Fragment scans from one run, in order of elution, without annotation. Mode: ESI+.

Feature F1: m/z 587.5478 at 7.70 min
90.941	14
104.958	14
123.087	13
172.955	26
176.042	27
186.974	21
299.102	13
519.257	322
520.260	90
521.263	30
585.434	22
585.485	15
587.547	999

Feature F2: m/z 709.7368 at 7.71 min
607.385	30
663.449	30
694.974	345
695.224	477
695.474	357
695.728	174
695.978	101
706.232	170
706.481	158
706.734	102
706.981	51
707.228	35
707.481	31
709.737	999

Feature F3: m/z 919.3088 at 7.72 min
254.967	17
380.238	16
438.282	15
467.305	25
496.329	25
496.827	23
525.347	23
554.376	16
583.892	14
612.408	14
641.438	22
699.483	14
795.544	14
919.308	999

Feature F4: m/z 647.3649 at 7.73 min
104.959	28
172.954	18
176.041	13
186.970	16
200.928	13
214.948	15
228.960	18
240.947	23
254.971	12
266.873	12
364.953	13
499.362	14
644.556	16
647.364	999

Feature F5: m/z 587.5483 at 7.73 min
104.958	43
128.924	19
172.953	42
176.040	44
186.974	34
228.962	19
240.949	22
519.256	419
520.260	117
521.268	18
585.483	23
585.537	27
587.547	999

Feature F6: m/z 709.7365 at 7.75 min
694.975	270
695.225	380
695.478	340
695.728	192
695.976	72
696.221	38
705.985	46
706.230	131
706.482	117
706.737	69
706.978	67
707.239	35
707.490	34
709.735	999

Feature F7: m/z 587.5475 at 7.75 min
104.958	84
172.954	37
176.040	19
519.258	380
520.263	91
521.262	26
585.486	25
585.535	26
587.547	999

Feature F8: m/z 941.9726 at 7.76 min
918.974	734
919.308	922
919.641	722
919.981	414
920.316	151
920.650	92
937.978	56
938.318	646
938.656	999
938.991	850
939.323	487
939.661	270
939.993	83

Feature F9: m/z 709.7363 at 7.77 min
467.300	28
607.386	34
663.453	45
694.975	261
695.226	401
695.479	294
695.725	206
695.974	85
696.226	30
706.231	159
706.484	121
706.731	96
706.985	32
709.736	999

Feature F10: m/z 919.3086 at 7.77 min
99.046	19
254.966	14
351.218	13
409.256	16
438.283	22
447.286	13
467.305	16
496.323	15
525.347	19
554.367	17
583.391	16
670.453	14
780.561	16
919.308	999

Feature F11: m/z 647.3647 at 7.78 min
104.958	52
172.962	18
176.042	23
184.863	17
186.973	49
214.946	22
240.949	37
244.112	21
254.967	25
268.978	18
585.528	21
608.422	99
609.434	42
647.363	999

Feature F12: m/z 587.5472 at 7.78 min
104.958	45
172.957	14
175.009	15
176.042	30
186.971	31
200.929	23
214.947	19
474.301	13
519.258	265
520.260	90
521.262	26
585.457	13
585.540	16
587.548	999

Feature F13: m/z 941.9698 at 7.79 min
918.974	572
919.306	912
919.641	609
919.976	370
920.313	169
920.644	122
937.983	78
938.319	669
938.655	999
938.991	922
939.324	511
939.661	205
939.990	86

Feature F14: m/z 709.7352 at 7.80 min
409.253	25
607.390	36
694.972	273
695.224	432
695.475	339
695.725	167
695.976	64
696.228	31
705.968	25
706.232	129
706.482	138
706.731	86
706.981	48
709.735	999

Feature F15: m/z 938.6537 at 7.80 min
583.394	46
918.973	500
919.307	838
919.643	554
919.976	342
920.301	141
920.646	49
920.970	36
934.655	39
934.985	40
938.653	999

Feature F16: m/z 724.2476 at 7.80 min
685.436	999
686.439	440
687.443	85
709.485	120
709.737	174
709.984	127
710.236	101
710.484	51
720.492	65
720.740	202
720.991	194
721.244	106
721.491	119
724.247	138

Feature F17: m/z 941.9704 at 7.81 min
780.565	42
918.972	624
919.307	716
919.643	612
919.977	435
920.312	169
920.646	67
937.974	47
938.320	487
938.655	999
938.988	939
939.323	440
939.655	207
940.002	75

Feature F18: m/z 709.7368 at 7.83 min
583.383	22
607.388	39
694.973	288
695.224	426
695.476	251
695.726	191
695.977	74
696.227	31
705.980	31
706.235	133
706.484	109
706.731	93
706.990	31
709.734	999

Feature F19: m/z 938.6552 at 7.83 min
918.974	751
919.310	826
919.643	491
919.980	290
920.317	141
920.652	37
934.648	62
938.652	999

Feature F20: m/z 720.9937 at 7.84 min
214.947	52
254.962	40
268.985	62
554.368	49
685.438	999
686.447	45
705.983	64
706.482	45
706.738	63
709.482	184
709.737	225
709.989	102
719.473	42
720.991	363

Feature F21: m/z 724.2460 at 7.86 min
685.437	999
686.443	412
687.443	99
695.225	42
709.484	141
709.735	182
709.988	134
710.232	84
720.496	48
720.743	178
720.993	214
721.245	84
721.496	74
724.247	237

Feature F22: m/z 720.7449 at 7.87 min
104.959	54
240.947	68
496.323	50
519.255	53
685.437	999
706.233	49
706.736	58
706.986	53
709.486	103
709.733	105
709.984	92
717.242	51
718.876	78
720.743	771

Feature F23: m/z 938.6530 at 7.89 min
467.300	52
496.320	38
525.354	40
554.366	33
612.416	35
641.933	40
892.846	34
918.971	434
919.308	737
919.641	573
919.977	292
920.315	134
920.637	46
938.655	999

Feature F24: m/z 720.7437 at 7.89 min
214.945	60
228.960	59
240.951	66
254.965	86
685.437	999
705.981	89
706.228	101
706.480	83
709.478	167
709.731	191
709.989	66
717.241	59
717.485	74
720.739	799

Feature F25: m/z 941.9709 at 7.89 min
918.974	539
919.308	723
919.642	638
919.976	413
920.313	166
920.644	81
937.992	50
938.321	709
938.656	999
938.987	863
939.324	440
939.659	235
939.988	103
940.346	51

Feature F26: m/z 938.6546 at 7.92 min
233.154	32
612.409	33
918.973	439
919.308	763
919.642	468
919.976	336
920.305	88
920.658	31
934.652	54
934.985	40
938.655	999

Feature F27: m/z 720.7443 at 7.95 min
172.956	49
228.967	47
415.936	53
496.330	60
612.407	58
685.438	999
705.989	53
706.233	75
709.232	97
709.485	158
709.732	146
709.985	110
717.234	80
720.742	627

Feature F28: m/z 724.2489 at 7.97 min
685.438	999
686.442	392
687.443	79
709.485	105
709.738	177
709.989	173
710.234	93
720.492	43
720.745	206
720.991	152
721.245	135
721.495	87
724.247	199

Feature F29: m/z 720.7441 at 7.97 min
172.955	60
186.973	62
240.948	55
397.264	54
409.258	95
685.437	999
706.235	53
706.488	71
709.488	169
709.738	224
709.985	88
717.242	60
719.078	51
720.745	640

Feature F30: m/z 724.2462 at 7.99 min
685.437	999
686.439	421
687.446	56
709.485	124
709.735	166
709.986	141
710.241	85
720.496	51
720.745	174
720.992	203
721.244	116
721.493	75
724.245	252

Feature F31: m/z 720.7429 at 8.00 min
104.959	46
172.954	89
254.966	49
519.254	55
685.438	999
686.437	72
705.978	64
706.239	68
709.484	155
709.732	191
709.988	144
718.870	71
720.744	675

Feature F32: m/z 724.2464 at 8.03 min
685.436	999
686.439	424
687.442	66
709.484	164
709.735	201
709.985	149
710.234	124
720.491	63
720.742	195
720.991	189
721.241	140
721.495	68
724.246	299

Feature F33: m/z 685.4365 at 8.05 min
104.959	5
172.954	5
176.042	7
186.970	6
214.946	7
519.249	6
619.531	5
683.425	6
685.436	999

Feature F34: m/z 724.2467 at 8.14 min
685.436	999
686.440	429
687.446	89
709.483	158
709.735	245
709.983	191
710.236	102
710.488	64
720.743	246
720.994	216
721.246	125
721.495	95
721.738	45
724.244	296

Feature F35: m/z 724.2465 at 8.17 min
685.436	999
686.440	411
687.443	63
709.484	124
709.735	200
709.990	114
710.236	76
720.741	184
720.993	172
721.244	133
721.499	74
724.247	301

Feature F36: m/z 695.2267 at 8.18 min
64.937	14
172.954	20
176.042	21
254.966	13
380.233	13
409.264	14
438.785	13
447.282	23
467.298	18
496.326	18
525.340	21
693.387	13
693.461	17
695.226	999

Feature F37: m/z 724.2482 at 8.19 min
685.438	999
686.440	392
687.443	75
709.483	82
709.737	109
709.988	117
710.237	60
720.742	104
720.994	119
721.243	87
721.495	44
724.248	177

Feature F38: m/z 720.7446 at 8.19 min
685.439	999
686.441	60
709.485	99
709.735	40
720.743	456

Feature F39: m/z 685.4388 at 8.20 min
685.438	999

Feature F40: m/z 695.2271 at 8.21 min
172.954	16
342.212	16
380.236	15
409.259	17
438.285	24
496.318	13
525.343	18
525.848	15
554.369	14
554.875	15
583.398	14
670.474	13
693.458	13
695.226	999

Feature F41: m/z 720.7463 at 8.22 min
685.439	999
720.744	137

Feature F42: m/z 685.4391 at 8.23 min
685.439	999

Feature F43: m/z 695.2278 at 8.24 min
172.956	20
186.973	19
371.226	16
380.236	13
409.260	31
415.932	25
435.279	17
438.283	13
447.286	22
467.303	18
525.349	24
551.323	18
554.367	13
695.228	999

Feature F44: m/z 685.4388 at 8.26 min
685.438	999

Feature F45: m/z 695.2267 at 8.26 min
117.057	19
438.283	27
467.303	26
467.802	18
496.327	18
496.841	17
554.364	27
554.867	21
583.395	24
612.410	25
670.453	19
692.471	21
693.382	18
695.225	999

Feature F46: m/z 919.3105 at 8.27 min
104.958	23
172.956	38
186.971	59
254.965	77
257.083	25
409.256	20
438.284	21
467.302	27
583.394	27
641.438	24
685.436	72
686.445	34
853.608	22
919.311	999

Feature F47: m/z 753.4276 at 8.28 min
88.076	127
685.439	999
686.443	455
687.443	129

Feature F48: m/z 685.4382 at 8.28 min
685.438	999

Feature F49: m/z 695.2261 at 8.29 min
104.958	19
186.100	21
409.764	19
435.281	19
438.283	25
447.284	22
467.304	29
496.328	42
525.355	20
525.850	19
612.422	21
679.458	20
693.453	21
695.226	999

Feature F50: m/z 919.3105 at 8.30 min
172.954	51
186.972	53
254.966	134
257.082	31
438.281	41
467.802	25
496.324	31
496.827	31
525.351	25
554.869	30
583.382	37
641.941	33
685.441	89
919.311	999

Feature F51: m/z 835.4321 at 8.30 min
685.438	999
686.442	420
687.447	105

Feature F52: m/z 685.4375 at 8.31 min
685.437	999

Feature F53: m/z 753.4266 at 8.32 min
88.076	89
685.437	999
686.442	408
687.446	125

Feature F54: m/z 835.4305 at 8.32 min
685.437	999
686.440	442
687.443	114

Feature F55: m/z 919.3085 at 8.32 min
104.959	47
172.956	73
186.971	76
254.965	161
257.082	28
380.235	36
438.283	33
467.303	36
525.350	31
583.383	30
612.414	29
685.441	70
686.442	39
919.308	999

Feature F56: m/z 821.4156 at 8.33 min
158.127	87
685.436	999
686.441	428
687.442	126

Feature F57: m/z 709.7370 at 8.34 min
495.265	129
496.264	37
551.327	195
552.330	81
554.364	38
607.391	240
608.396	71
663.454	191
664.463	92
694.971	90
695.227	130
695.478	132
695.725	54
709.738	999

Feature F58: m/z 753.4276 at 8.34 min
88.076	79
685.437	999
686.442	429
687.446	123

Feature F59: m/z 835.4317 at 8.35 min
685.437	999
686.441	463
687.444	116

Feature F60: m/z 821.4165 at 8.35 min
158.127	71
685.438	999
686.440	429
687.444	119

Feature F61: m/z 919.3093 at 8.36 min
104.958	38
172.955	91
186.100	45
186.972	125
254.965	243
257.083	51
438.278	38
496.334	42
554.378	44
583.392	26
641.430	37
685.438	135
686.439	41
919.307	999

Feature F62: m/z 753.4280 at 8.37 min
88.076	84
685.439	999
686.442	467
687.444	116

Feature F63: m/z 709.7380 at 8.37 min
495.262	147
496.272	39
551.327	212
552.331	85
607.393	269
608.395	64
663.455	286
664.456	99
694.976	81
695.225	149
695.479	90
695.729	67
695.983	38
709.735	999

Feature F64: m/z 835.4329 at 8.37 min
685.439	999
686.441	436
687.445	104

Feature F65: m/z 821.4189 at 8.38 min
685.438	999
686.441	451
687.443	113

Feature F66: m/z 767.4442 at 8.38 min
102.094	231
685.438	999
686.441	504
687.445	128

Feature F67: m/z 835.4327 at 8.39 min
685.439	999
686.442	450
687.447	109

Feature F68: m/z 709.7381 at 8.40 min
495.262	133
496.269	36
551.327	235
552.332	87
607.391	296
608.395	75
663.455	264
664.459	106
694.973	93
695.228	121
695.476	88
695.721	39
695.974	43
709.736	999

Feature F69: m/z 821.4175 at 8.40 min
158.128	48
685.438	999
686.441	421
687.444	109

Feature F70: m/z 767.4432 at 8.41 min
102.094	204
685.438	999
686.442	471
687.446	111

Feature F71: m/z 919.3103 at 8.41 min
104.959	94
172.955	117
186.972	143
254.967	240
257.084	40
496.326	35
525.348	41
554.372	50
583.391	36
583.885	32
612.403	26
685.436	149
686.435	53
919.307	999

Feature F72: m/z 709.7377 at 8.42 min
495.262	145
496.268	52
551.328	231
552.331	57
607.392	226
608.396	89
663.456	179
664.459	84
694.973	85
695.224	126
695.478	130
695.727	43
706.489	31
709.736	999

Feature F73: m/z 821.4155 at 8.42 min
158.127	70
685.439	999
686.443	400
687.445	124

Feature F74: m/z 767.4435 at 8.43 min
101.037	46
102.094	318
685.439	999
686.442	466
687.447	127

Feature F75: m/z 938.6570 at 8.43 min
273.078	21
278.179	21
438.278	22
467.301	33
496.328	39
525.346	26
612.417	21
685.440	126
686.441	60
918.974	126
919.311	162
919.649	100
919.983	66
938.656	999

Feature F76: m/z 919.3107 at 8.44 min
104.960	70
172.956	122
186.972	126
254.966	228
257.083	88
438.288	64
467.802	33
583.390	27
612.907	28
641.435	32
685.437	117
686.441	59
699.480	28
919.312	999

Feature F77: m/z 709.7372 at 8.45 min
495.263	123
496.267	36
496.325	34
551.329	171
552.329	50
607.391	222
608.392	71
663.455	181
664.457	65
694.974	61
695.228	86
695.475	109
695.728	58
709.737	999

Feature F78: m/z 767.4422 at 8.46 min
102.094	279
685.438	999
686.442	428
687.446	105

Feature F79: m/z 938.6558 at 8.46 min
438.276	31
525.346	44
554.371	38
583.389	35
641.439	53
685.440	116
686.439	85
729.003	28
918.972	114
919.311	205
919.642	130
919.976	70
920.310	28
938.657	999

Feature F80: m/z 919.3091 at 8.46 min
104.958	37
172.954	124
186.971	126
254.965	179
257.082	33
467.306	56
496.825	35
526.351	29
583.391	34
612.404	32
641.439	32
685.438	149
686.441	68
919.310	999

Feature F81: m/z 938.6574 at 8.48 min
467.303	28
525.851	28
612.412	40
641.940	29
670.462	30
685.437	84
686.442	31
853.596	32
918.971	122
919.311	186
919.641	105
919.987	91
920.310	35
938.657	999

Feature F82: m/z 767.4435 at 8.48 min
102.094	342
685.438	999
686.442	404
687.445	105
709.735	42
709.985	41
724.247	80

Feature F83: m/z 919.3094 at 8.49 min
104.958	33
172.954	72
175.010	29
186.973	113
254.966	235
257.083	48
409.257	39
438.280	32
467.303	39
525.338	29
583.393	36
685.438	136
686.443	62
919.309	999

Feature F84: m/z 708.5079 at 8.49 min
438.276	211
495.263	532
496.266	189
525.349	217
551.328	725
552.330	253
607.392	999
608.391	437
663.458	863
664.458	417
694.977	596
695.225	709
695.481	340
695.728	382

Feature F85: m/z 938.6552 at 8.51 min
273.172	21
467.801	21
525.340	37
525.846	24
583.395	22
670.452	33
685.437	47
686.442	22
918.973	100
919.305	221
919.635	162
919.970	75
920.301	21
938.654	999

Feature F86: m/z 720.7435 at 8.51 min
685.437	999
686.441	48
709.734	46
720.743	211

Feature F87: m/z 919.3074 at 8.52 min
104.959	48
172.955	49
186.972	72
254.964	65
257.080	31
438.284	44
467.302	52
496.322	50
525.346	50
554.380	40
685.431	58
853.588	33
908.137	33
919.307	999

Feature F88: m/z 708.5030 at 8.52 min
438.277	337
496.318	414
525.349	340
551.326	669
607.393	957
608.395	348
663.456	783
664.460	332
694.968	546
695.225	999
695.474	704
695.725	536
695.979	310
706.489	395

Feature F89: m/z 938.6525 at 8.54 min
117.058	29
409.260	34
438.778	27
525.349	46
554.366	44
583.389	30
641.935	26
670.956	29
918.973	99
919.305	136
919.639	117
919.968	71
920.308	30
938.654	999

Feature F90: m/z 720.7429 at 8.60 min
685.438	999
686.442	50
709.488	57
709.738	80
720.743	397

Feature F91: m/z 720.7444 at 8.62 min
685.437	999
709.482	76
709.738	95
720.744	454

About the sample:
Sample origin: Paenibacillus
Instrument: impact HD
Time: 48 h
Medium: BHI
Treatment: coffee extract
Material: bacterial culture extract
Dataset: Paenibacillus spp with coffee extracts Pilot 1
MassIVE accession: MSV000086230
